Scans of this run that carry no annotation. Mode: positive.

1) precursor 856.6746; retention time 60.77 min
184.0635 93
477.3150 12
493.5865 15
498.3908 13
602.4563 20
614.6500 13
616.5879 17
673.6532 13
733.4781 11
796.5743 15
797.3947 45
799.0405 21
838.5098 100
839.7251 24

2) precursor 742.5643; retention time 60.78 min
146.9795 8
184.0704 87
259.2378 13
337.2688 22
339.2841 10
351.2841 100
365.2997 38
378.2709 9
379.3149 36
392.2864 24
537.5161 11
601.5085 9
683.4876 31
742.5646 10

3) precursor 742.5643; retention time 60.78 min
184.0893 13
414.3919 5
443.2217 5
459.6526 4
474.4696 12
480.4318 12
681.4714 11
682.6970 30
683.6381 100
697.6340 13
698.6793 4
699.4850 9
724.6196 6
737.4884 5

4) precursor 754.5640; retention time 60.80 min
93.0686 11
95.0843 12
107.0840 10
120.9644 7
121.0994 13
129.0528 10
135.1148 11
164.0059 9
205.1918 12
271.2381 16
294.3112 17
363.2841 100
391.3148 12
392.2867 34

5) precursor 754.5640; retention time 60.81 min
363.2926 24
364.2775 6
392.3041 100
613.6675 7
711.5861 7
736.6273 15

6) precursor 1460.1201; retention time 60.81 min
364.2101 19
367.2532 14
392.2688 18
589.6428 19
712.6621 4
729.9781 7
730.6074 100
952.8306 20
981.0355 14

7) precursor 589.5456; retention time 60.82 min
93.0686 39
95.0843 100
97.0635 41
97.0998 50
107.0839 37
109.0997 68
111.1153 22
121.0993 80
123.1152 30
135.1148 64
137.1306 10
149.1301 27
279.2641 84
307.2949 59

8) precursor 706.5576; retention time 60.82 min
184.0703 100
313.2687 12
314.2725 18
315.2754 9

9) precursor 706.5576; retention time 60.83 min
184.0456 100
305.7985 15
315.1874 22
322.3625 34
385.2319 25
463.3320 35
540.6821 17
632.6694 48
688.0272 31
689.2537 74

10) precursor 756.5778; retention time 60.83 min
95.0843 8
97.0999 6
109.0998 7
121.0995 6
135.1149 6
184.0706 12
292.2957 11
293.2795 4
339.2845 14
364.2878 5
367.3155 100
390.2716 17

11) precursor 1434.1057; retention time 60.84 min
313.3472 4
339.3740 7
364.2695 18
367.3542 9
392.4301 41
563.5990 14
589.7208 10
702.7454 4
704.5865 55
730.6000 100
926.8846 7
955.1027 10
980.9731 13

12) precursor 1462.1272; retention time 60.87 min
364.2645 15
365.2390 8
367.4234 8
392.3528 33
393.2922 13
589.6272 11
590.6708 14
730.6073 52
731.6462 100
732.6194 58
953.9189 8
954.8787 9
981.6199 13
982.8552 15

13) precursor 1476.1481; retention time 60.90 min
605.5894 100
718.3407 16
730.6912 34
731.8679 10
734.8265 6
745.6179 11
746.6058 64
758.6165 11
772.6331 13
774.0913 12
969.0138 12
1388.8112 6
1417.2734 8
1458.3062 6

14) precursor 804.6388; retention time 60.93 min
164.0057 5
184.0703 100
185.0738 19
186.0743 7
322.3419 5
385.2675 31
420.3170 8
761.5301 5

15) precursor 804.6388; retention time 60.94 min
184.0595 43
185.0870 8
385.3281 58
420.3401 99
624.7122 24
626.6804 34
641.6254 9
642.6451 10
663.7285 18
681.4847 17
693.6202 14
761.6740 100
786.7478 45
795.0309 9

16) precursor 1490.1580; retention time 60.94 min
619.6932 11
692.6616 13
718.7361 50
720.6859 30
731.0074 9
744.0013 14
744.7248 87
746.7256 100
747.4814 11
758.7114 34
760.7606 13
770.7594 11
772.7075 53
1431.4202 13

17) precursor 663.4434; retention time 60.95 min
551.4182 14
607.4220 100

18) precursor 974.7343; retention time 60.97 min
266.2793 10
284.2908 16
302.2995 8
614.6094 5
632.6239 100

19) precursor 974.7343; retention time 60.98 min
632.8008 8
650.7062 100
812.7472 15
956.6731 4

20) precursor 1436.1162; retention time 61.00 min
565.6648 100
659.5441 26
691.6844 14
705.9623 56
706.6988 56
713.6627 25
720.1383 27
723.1945 15
745.0601 15
795.6927 33
1019.0020 15
1364.8134 28
1418.1749 80
1429.9121 30

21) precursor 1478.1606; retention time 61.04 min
706.7281 21
718.6918 54
720.6830 47
732.6852 100
733.6354 18
734.6796 26
746.6927 92
758.6481 41
760.6741 77
761.7916 18
772.6913 26
773.7815 21
774.6036 35
1419.2610 22

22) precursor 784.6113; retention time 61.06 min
184.0538 61
519.3163 7
602.7008 18
603.5706 20
604.7133 64
605.8408 9
622.7205 23
643.5675 13
686.6138 6
724.6458 8
725.5540 100
738.7239 9
741.6056 7
766.8882 9

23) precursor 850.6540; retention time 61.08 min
184.0950 100
791.9579 13
819.7194 4
848.6923 4

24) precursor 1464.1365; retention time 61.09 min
592.7186 23
692.6914 37
718.5228 50
720.7257 32
731.6791 21
732.7280 41
734.6110 21
744.7196 25
746.7655 100
761.6022 17
772.6907 49
984.9612 15
1405.3171 14
1458.0858 14

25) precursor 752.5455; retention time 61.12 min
95.0842 17
120.9644 72
121.0994 17
135.1148 15
145.9956 13
164.0059 100
184.0703 20
307.2948 45
361.2685 22
389.2991 12
441.2309 31
589.5461 29
611.5283 27
709.5035 76

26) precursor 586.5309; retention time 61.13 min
264.2174 100
340.3378 62
358.1950 30
501.4586 19
581.2052 66

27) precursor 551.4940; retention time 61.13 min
95.0843 45
97.0999 15
109.0997 32
111.1152 5
123.1151 19
125.1306 3
137.1304 9
151.1458 4
165.1614 3
221.2227 5
239.2331 26
495.2584 3
551.4944 100

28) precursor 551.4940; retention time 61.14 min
239.2026 12
240.2303 6
439.3164 4
495.2674 100
496.3526 6

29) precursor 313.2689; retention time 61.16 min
95.0842 39
97.0998 11
103.0740 7
109.0996 25
111.1151 3
117.0895 3
123.1150 11
137.1305 5
239.2326 5
257.2434 22
313.2687 100

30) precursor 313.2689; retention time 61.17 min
81.0632 13
97.1299 6
125.1591 6
137.0239 4
139.1702 5
184.1731 5
221.2539 26
239.2198 88
250.8876 5
257.2580 100
258.2841 6

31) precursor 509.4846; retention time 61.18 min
95.0842 100
97.1000 30
104.1057 28
109.0995 57
111.1154 13
123.1151 26
124.9977 7
137.1304 9
184.0715 8
211.2023 12
223.0497 7
229.2119 14
240.0947 7
269.2433 15

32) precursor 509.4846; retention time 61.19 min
104.9799 44
151.1650 60
347.3901 38
453.3722 100
471.4520 84

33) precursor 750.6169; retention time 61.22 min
184.0630 100
185.1399 18
626.7711 6

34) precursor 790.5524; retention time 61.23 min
184.2256 84
186.1512 35
264.3289 39
319.3602 36
445.3116 18
525.4310 16
605.7162 34
612.8138 56
628.6031 100
667.2844 58
670.8472 23
747.4766 14
772.7729 65
773.3789 50

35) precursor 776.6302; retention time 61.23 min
184.0704 100
185.0740 22
186.0747 11
652.5903 9

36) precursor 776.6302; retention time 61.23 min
183.9816 93
185.0341 25
186.0349 10
652.6165 100
733.6350 5

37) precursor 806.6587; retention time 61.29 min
91.0531 9
93.0685 10
95.0842 13
105.0682 8
107.0837 7
109.0993 7
119.0837 12
121.0993 9
124.9983 7
133.0992 10
184.0703 100
185.0733 10
348.3574 20
361.2712 10

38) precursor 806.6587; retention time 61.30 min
361.3364 14
389.2977 6
390.4279 5
392.3079 32
415.2832 6
418.3484 15
446.4373 100
492.5252 7
665.6838 50
747.5500 37
748.6586 11
763.7301 17
776.7236 5
788.8425 36

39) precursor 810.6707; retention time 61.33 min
184.0196 10
627.5857 8
629.5903 6
630.6517 17
648.6902 12
751.5458 100

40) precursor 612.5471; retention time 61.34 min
264.2148 100
313.2560 23
339.3119 23
357.0493 4
577.6003 23
594.6689 4
595.5784 21

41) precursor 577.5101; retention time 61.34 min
95.0843 48
97.0999 22
109.0997 36
111.1153 10
121.0995 15
123.1151 17
135.1148 16
137.1305 8
149.1303 8
151.1460 5
239.2332 13
247.2384 8
265.2487 19
577.5102 100

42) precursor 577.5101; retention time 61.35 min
135.1092 13
151.1659 11
187.2142 7
221.2086 20
237.1526 21
265.2932 100
321.3596 51
337.2824 12
342.3580 16
368.2805 17
461.1896 15
534.4453 9
557.7540 9
559.4247 30

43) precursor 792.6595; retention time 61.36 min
252.2648 11
253.2683 6
264.2646 100
265.2681 57
282.2749 11
283.2784 7
615.6176 6

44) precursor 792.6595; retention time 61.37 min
264.2210 34
265.2106 23
601.6738 5
612.6815 18
613.6373 100
615.6442 16
630.6769 5
631.6641 33

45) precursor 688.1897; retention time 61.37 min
149.0424 48
221.0807 37
223.0769 30
225.0398 29
227.0355 26
342.0123 26
343.0104 61
344.0104 29
357.0627 59
359.0254 36
360.0235 35
361.0208 100
362.0208 40
363.0190 44

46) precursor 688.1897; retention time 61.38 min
342.1084 5
343.0087 15
344.0269 6
345.0961 6
355.0911 6
356.0894 7
357.0517 19
358.0678 11
359.0807 10
429.1253 14
430.1149 28
431.1043 100
432.0839 57
433.0859 86

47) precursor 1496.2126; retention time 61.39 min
746.6456 14
747.7175 18
748.6796 100
749.6547 19
750.6766 4
762.6768 17
931.7523 8

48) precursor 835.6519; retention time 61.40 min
146.9795 11
652.5905 100
776.5807 38
835.6566 5

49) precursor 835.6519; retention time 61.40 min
776.6558 100

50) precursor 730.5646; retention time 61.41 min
294.3112 6
339.2843 100
367.3152 19
392.2867 17

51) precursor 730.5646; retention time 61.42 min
339.2827 20
364.2363 18
367.4194 6
392.2943 100
712.5532 16

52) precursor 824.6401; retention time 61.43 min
184.0082 100
184.8182 4
765.6737 9
772.6438 4

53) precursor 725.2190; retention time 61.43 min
381.1616 12
443.1718 63
470.8903 46
510.2872 40
540.0643 33
578.8148 53
600.7512 100
707.6539 91
712.2295 32

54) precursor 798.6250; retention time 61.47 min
184.0312 100
530.4396 6
558.5520 6
593.8748 4
738.6185 9
739.6938 78
798.6362 13

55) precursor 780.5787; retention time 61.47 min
91.0529 17
93.0685 17
95.0841 16
105.0683 14
119.0838 26
121.0993 14
129.0528 16
131.0838 12
133.0990 15
203.1760 30
322.3414 41
361.2679 100
389.2989 54
420.3171 49

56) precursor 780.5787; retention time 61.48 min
361.3030 18
389.3378 7
392.2423 19
420.3300 100
762.5996 22

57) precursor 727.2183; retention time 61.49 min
337.2884 15
363.3792 26
364.3228 100
365.4033 23
390.2590 29
467.5247 24
585.6637 29
628.8027 16
667.6453 41
668.6414 39
683.5596 78
684.5833 32
708.7982 34
709.7910 29

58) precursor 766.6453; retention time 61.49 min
184.0704 4
252.2648 12
264.2644 100
282.2747 11
588.5983 5

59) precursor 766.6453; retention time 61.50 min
264.2686 54
586.6682 100
588.6498 15
604.6235 32

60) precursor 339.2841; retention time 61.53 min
93.0686 5
95.0842 20
97.0998 15
107.0840 6
109.0996 16
111.1152 7
121.0994 17
123.1151 6
135.1147 15
149.1302 9
163.1456 4
247.2381 6
265.2485 8
339.2842 100

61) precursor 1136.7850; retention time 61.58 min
264.0042 67
331.2390 62
388.3372 88
393.2234 52
548.3746 46
632.7833 76
680.4323 38
721.5836 39
812.9308 53
836.3831 38
1076.7161 54
1118.6908 93
1119.7100 100
1127.9139 44

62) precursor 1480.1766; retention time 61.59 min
719.7620 13
732.7380 42
733.7312 20
734.8789 20
746.6575 31
748.6370 100
760.7131 38
762.7592 18
774.7263 61
775.7482 13
788.6993 16
917.8176 15
943.7872 13
957.8411 13

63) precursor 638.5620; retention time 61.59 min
283.2589 98
311.2897 100

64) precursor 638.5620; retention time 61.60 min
283.1946 100
311.2714 94
328.3035 5
356.3437 6
582.2264 5
620.7376 7

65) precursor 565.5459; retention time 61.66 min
95.0841 27
97.0998 8
109.0996 15
123.1151 8
267.2638 8
281.2910 11
282.2745 95
299.3017 6
309.3211 18
310.3055 100
327.3319 7

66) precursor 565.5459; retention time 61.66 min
127.1043 23
155.0886 80
169.1270 59
183.1849 28
197.1665 16
225.1611 15
239.1749 17
253.3070 100
281.2932 75
291.1581 20
297.3633 47
509.2323 20
547.5320 14
556.9907 12

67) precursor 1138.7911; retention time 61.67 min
390.0516 23
498.5154 16
576.3143 23
749.3405 16
752.1273 24
770.4296 16
858.8851 19
870.9613 18
940.6412 28
952.5702 20
969.0741 21
997.0369 29
1120.9196 100
1130.5352 23

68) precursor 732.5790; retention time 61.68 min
95.0842 4
184.0704 100
265.2484 5
308.2899 9
339.2841 25
340.2876 37
341.2908 19
368.3185 8
369.3219 4
392.2868 4
393.2897 5
591.5616 65

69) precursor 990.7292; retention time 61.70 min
315.3345 28
388.1375 32
426.0126 100
524.6177 36
595.4684 21
648.7667 67
735.3722 24
795.9362 19
808.9377 21
828.6259 33
931.5770 22
932.7516 47
973.1121 71
974.6278 28

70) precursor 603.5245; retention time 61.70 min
93.0686 16
95.0842 84
97.0999 50
107.0840 18
109.0997 60
111.1152 19
121.0994 52
123.1151 22
135.1148 53
149.1302 29
247.2383 22
264.2646 14
265.2489 46
603.5253 100

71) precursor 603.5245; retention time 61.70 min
135.0520 5
163.1302 5
219.2140 6
247.2580 23
264.3027 10
265.2492 100
321.2206 53
321.9816 6
323.2828 10
339.2810 50
349.2423 7
529.5847 35
547.6876 10
585.6401 13

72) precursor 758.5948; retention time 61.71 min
184.0494 100
294.1302 7
295.2437 9
504.3998 7
589.5282 10
617.6562 59
618.6697 10
634.7243 20
661.7026 17
698.5199 5
699.5717 6
726.4620 5
740.7252 10

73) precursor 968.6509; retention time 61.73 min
264.1289 8
276.3375 14
551.4822 8
626.7489 100
627.8148 11
644.6093 20
648.5803 11
712.4231 22
716.4308 10
768.8223 10
806.8933 35
869.6445 27
891.2489 18
950.8657 21

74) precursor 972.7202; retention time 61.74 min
252.2651 22
264.2647 100
282.2750 10
384.3781 5
618.6100 5
630.6090 22
632.6247 9
648.6189 6

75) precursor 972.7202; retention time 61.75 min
264.2297 4
618.6876 8
630.6711 100
632.6851 12
648.6777 88
792.7225 6
810.7224 35

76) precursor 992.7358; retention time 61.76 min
329.9333 19
388.0659 31
389.9660 42
606.2984 14
615.2288 15
671.8159 17
714.6305 13
809.5723 27
868.5144 23
912.7183 14
932.6885 43
933.5969 81
934.7328 100
975.8721 16

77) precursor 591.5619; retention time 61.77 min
127.1049 23
169.2159 43
183.1689 38
197.1818 51
253.2444 20
263.3233 43
281.3186 70
309.1964 100
321.1913 20
323.2448 33
351.3762 26
366.3719 28
535.5178 21
561.5339 30

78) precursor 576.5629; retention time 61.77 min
95.0841 5
252.2646 10
264.2643 100
282.2746 20

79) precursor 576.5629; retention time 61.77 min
239.2184 5
264.2289 74
265.2737 13
282.2828 9
312.3764 4
546.6294 19
558.6107 100
559.6123 8

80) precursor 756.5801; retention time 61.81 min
95.0842 11
97.0998 5
109.0996 8
121.0993 6
266.2799 7
337.2687 31
339.2840 13
364.2558 16
365.2997 53
367.3151 33
390.2709 6
392.2866 10
393.3306 100
420.3169 5

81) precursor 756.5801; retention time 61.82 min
337.2589 7
364.2263 100
365.2660 23
367.3153 10
390.2506 33
392.2870 71
393.3155 41
418.2916 16
420.2887 37
615.5160 7
738.5844 38

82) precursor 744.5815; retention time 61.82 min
184.0473 100
185.0055 5
378.3181 6
477.4463 5
480.2489 6
490.3815 5
577.5164 7
610.6073 9
684.0803 8
714.6093 8
726.3243 15

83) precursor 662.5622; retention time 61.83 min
91.0529 7
95.0844 13
109.1000 9
119.0840 11
121.0996 7
131.0842 6
133.0996 9
161.1291 5
184.0707 6
203.1760 23
269.2220 12
287.2315 9
341.2996 100
361.2674 15

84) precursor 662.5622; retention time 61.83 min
167.1984 20
266.2843 63
294.2603 18
309.2285 30
321.3923 71
324.8191 45
341.2770 39
366.3888 27
588.0996 25
600.8481 24
620.6984 18
644.4947 21
645.6580 100
656.1221 19

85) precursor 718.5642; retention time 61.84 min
183.9989 100
313.1896 22
389.9123 33
462.3143 28
490.3861 54
618.6691 27
622.7753 10
641.0396 14
700.5498 38
701.6063 84

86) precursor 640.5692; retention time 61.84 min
207.1949 6
255.2288 15
264.2635 10
283.2585 100
284.2625 50
285.2656 29
311.2892 42
312.2934 47
313.2957 35
328.2218 6
382.4436 6
398.6685 6
415.7650 6
622.6135 11

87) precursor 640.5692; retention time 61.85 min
255.1573 16
262.2795 11
283.2963 100
285.3555 20
311.3871 65
312.3484 77
313.1788 40
464.7800 11
512.5262 12
555.9499 15
596.6700 15
614.7926 11
622.7056 88
623.6088 10

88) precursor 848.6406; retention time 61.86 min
184.0697 100
526.4811 9
569.5425 7
592.6064 9
665.6093 6
707.8695 6
724.3577 5
725.4507 7
730.2871 8
789.7454 30
828.5493 7

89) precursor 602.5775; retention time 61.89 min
95.0842 9
97.0999 5
109.0997 7
121.0993 7
135.1146 8
149.1303 4
224.2338 4
236.2336 42
252.2644 11
254.2436 8
264.2644 100
265.2485 12
282.2746 20
602.5718 8

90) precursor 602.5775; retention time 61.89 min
236.2708 20
247.2961 5
264.2630 55
265.2293 37
321.3373 6
339.3018 4
529.6598 8
572.6800 19
584.6262 100
585.6731 4

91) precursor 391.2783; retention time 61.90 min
135.1254 6
177.1023 7
293.2449 100
294.3023 15
317.7570 7

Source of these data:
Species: Homo sapiens
MS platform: LTQ Orbitrap Velos
This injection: extract: MPLEx chloroform/methanol, organic phase (lipids); material: cultured lung cells, lipid extract; treatment: pandemic H1N1 influenza virus (Cal04); time: 48 h; method: lipidomics LC-MS/MS, positive mode, C18 column, LTQ Orbitrap Velos; strain: Calu-3
Project: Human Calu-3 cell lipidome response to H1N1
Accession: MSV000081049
